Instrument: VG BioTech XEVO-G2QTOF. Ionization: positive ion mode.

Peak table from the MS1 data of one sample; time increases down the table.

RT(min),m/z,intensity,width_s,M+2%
1.00,664.106,3.0e2,1,-
1.00,131.035,3.7e2,5,-
1.00,664.126,3.1e2,1,-
1.00,398.049,3.9e2,1,-
1.00,337.091,3.3e2,1,-
1.00,382.081,6.3e2,1,-
1.00,263.091,4.6e2,2,-
1.00,229.154,2.7e2,2,-
1.00,157.013,3.4e2,1,-
1.01,241.154,3.4e2,0,-
1.01,310.085,3.2e2,1,-
1.01,346.046,3.1e2,1,-
1.01,146.063,4.8e2,3,-
1.01,235.022,3.1e2,2,-
1.01,203.149,2.7e2,1,-
1.01,503.146,5.2e2,5,-
1.01,302.131,3.2e2,0,-
1.01,182.033,3.0e2,1,-
1.02,169.035,4.0e2,0,-
1.02,313.147,3.3e2,1,-
1.02,302.136,3.5e2,1,-
1.02,476.013,5.9e2,1,-
1.02,148.061,3.7e2,1,-
1.02,175.023,5.2e2,1,-
1.02,310.089,5.0e2,4,-
1.02,141.020,3.1e2,3,-
1.03,175.027,4.1e2,3,-
1.03,513.974,2.9e2,1,-
1.03,382.044,2.6e2,2,-
1.03,157.013,2.8e2,2,-
1.06,179.044,3.2e2,2,-
1.06,162.023,2.7e2,2,-
1.06,157.010,2.7e2,1,-
1.06,258.110,3.5e2,1,-
1.06,141.957,3.1e2,3,-
1.07,189.045,2.7e2,2,-
1.07,263.016,6.4e2,3,-
1.07,396.060,3.1e2,1,-
1.08,396.053,4.7e2,1,-
1.08,233.060,3.2e2,2,-
1.08,230.990,4.7e2,1,-
1.08,346.042,3.1e2,1,-
1.08,310.082,2.7e2,1,-
1.08,196.045,5.0e2,2,-
1.08,189.038,3.4e2,1,-
1.08,346.054,3.1e2,1,-
1.09,346.049,4.1e2,3,-
1.09,175.025,5.5e2,2,-
1.10,263.016,4.2e2,1,-
1.10,118.085,4.9e2,1,-
1.10,212.059,3.9e2,2,-
1.10,263.018,6.0e2,1,-
1.10,172.976,3.2e2,4,-
1.11,263.089,5.7e2,3,-
1.11,175.023,3.4e2,1,-
1.12,212.057,3.8e2,2,-
1.12,263.015,4.4e2,3,-
1.12,133.061,3.4e2,1,-
1.12,162.021,2.7e2,2,-
1.12,381.077,3.6e2,3,-
1.13,189.040,2.8e2,3,-
1.13,358.096,2.8e2,1,-
1.14,118.087,4.2e2,1,-
1.14,177.037,2.9e2,2,-
1.14,175.021,4.5e2,1,-
1.15,405.011,3.3e2,1,-
1.15,169.035,2.9e2,1,-
1.15,118.084,2.9e2,1,-
1.15,172.978,3.5e2,1,-
1.15,157.010,2.8e2,2,-
1.15,212.060,3.4e2,2,-
1.15,230.993,3.1e2,1,-
1.16,158.960,3.7e2,1,-
1.16,116.071,3.4e2,1,-
1.16,263.019,2.9e2,3,-
1.17,310.087,4.4e2,1,-
1.17,233.059,2.7e2,1,-
1.18,189.040,4.3e2,1,-
1.18,193.930,2.9e2,1,-
1.18,212.062,3.9e2,1,-
1.19,263.014,4.0e2,2,-
1.19,133.058,3.6e2,1,-
1.19,230.989,3.6e2,3,-
1.19,263.093,3.7e2,1,-
1.20,309.094,6.2e2,0,-
1.20,147.080,3.6e2,1,-
1.20,233.058,2.7e2,1,-
1.20,131.033,5.4e2,1,-
1.20,175.021,4.2e2,1,-
1.20,196.044,3.0e2,1,-
1.21,177.039,5.7e2,1,-
1.21,230.987,3.9e2,1,-
1.21,141.015,3.4e2,1,-
1.21,310.090,3.7e2,1,-
1.21,358.098,3.0e2,1,-
1.22,263.086,6.1e2,4,-
1.22,177.039,4.7e2,3,-
1.23,189.042,2.7e2,1,-
1.23,147.073,2.6e2,1,-
1.23,230.992,3.4e2,2,-
1.23,310.087,3.3e2,3,-
1.23,169.035,3.2e2,2,-
1.23,129.018,3.2e2,2,-
1.23,141.018,4.8e2,4,-
1.25,196.046,4.4e2,2,-
1.25,141.020,5.7e2,1,-
1.25,133.058,2.8e2,2,-
1.25,157.012,2.9e2,1,-
1.26,179.050,5.8e2,2,-
1.26,309.092,5.3e2,2,-
1.26,189.039,2.9e2,3,-
1.27,162.022,2.7e2,1,-
1.27,196.044,2.9e2,1,-
1.27,256.083,3.8e2,3,-
1.27,212.066,2.9e2,1,-
1.27,124.039,3.8e2,1,-
1.28,196.047,4.0e2,1,-
1.28,179.045,3.3e2,2,-
1.28,310.089,3.3e2,1,-
1.29,263.085,3.5e2,2,-
1.30,147.076,2.9e2,0,-
1.30,157.014,2.9e2,1,-
1.30,158.961,6.0e2,6,-
1.31,263.089,3.6e2,2,-
1.31,309.093,4.8e2,1,-
1.31,186.958,2.9e2,1,-
1.32,179.050,5.3e2,1,-
1.32,196.043,2.8e2,1,-
1.32,196.047,4.3e2,1,-
1.32,213.062,2.9e2,1,-
1.33,179.049,3.6e2,0,-
1.33,263.086,2.9e2,1,-
1.34,175.026,2.7e2,1,-
1.34,186.958,2.6e2,1,-
1.35,309.097,2.8e2,1,-
1.37,130.086,2.7e2,0,-
1.37,382.040,3.2e2,2,-
1.38,175.116,4.2e2,1,-
1.38,130.048,2.7e2,1,-
1.38,118.032,4.3e2,2,-
1.39,382.047,2.7e2,2,-
1.39,348.069,3.9e2,2,-
1.39,309.096,5.6e2,1,-
1.39,263.091,2.8e2,2,-
1.40,160.061,2.8e2,2,-
1.40,303.137,2.6e2,1,-
1.40,171.149,2.6e2,1,-
1.40,310.089,3.6e2,0,-
1.40,358.093,3.2e2,1,-
1.41,130.083,2.8e2,1,-
1.42,233.062,2.7e2,1,-
1.42,344.082,3.5e2,1,-
1.43,196.046,4.5e2,2,-
1.43,263.088,2.6e2,2,-
1.43,358.097,3.8e2,2,-
1.43,310.082,3.0e2,1,-
1.43,186.957,3.1e2,1,-
1.44,196.043,5.1e2,1,-
1.44,233.059,4.0e2,2,-
1.44,162.021,2.9e2,1,-
1.44,147.074,2.7e2,2,-
1.44,196.053,4.5e2,0,-
1.45,130.965,3.2e2,1,-
1.45,133.032,4.6e2,1,-
1.47,196.064,3.2e2,2,-
1.47,196.048,5.4e2,3,-
1.47,150.058,6.2e2,3,-
1.49,251.069,4.1e2,1,-
1.49,196.067,3.1e2,1,-
1.50,186.957,3.2e2,1,-
1.50,340.076,2.9e2,1,-
1.50,130.053,2.6e2,1,-
1.52,158.960,6.5e2,1,-
1.52,251.069,4.0e2,1,-
1.52,186.958,3.7e2,1,-
1.52,180.055,3.0e2,2,-
1.53,358.098,2.6e2,1,-
1.55,168.068,2.7e2,1,-
1.55,251.072,5.4e2,3,-
1.55,180.049,2.9e2,1,-
1.55,340.087,2.6e2,1,-
1.57,358.100,3.0e2,2,-
1.58,150.056,2.6e2,1,-
1.59,196.046,4.6e2,1,-
1.59,196.063,3.5e2,1,-
1.60,186.957,3.8e2,3,-
1.60,130.047,2.9e2,2,-
1.60,162.025,2.7e2,1,-
1.61,175.120,4.6e2,2,-
1.61,158.003,2.8e2,1,-
1.63,310.093,2.6e2,1,-
1.64,130.049,4.4e2,1,-
1.64,196.067,2.8e2,1,-
1.64,175.117,4.6e2,1,-
1.64,186.958,3.5e2,1,-
1.64,147.077,2.9e2,1,-
1.66,358.105,2.9e2,1,-
1.67,186.961,2.6e2,1,-
1.68,130.964,3.0e2,1,-
1.68,143.959,3.1e2,0,-
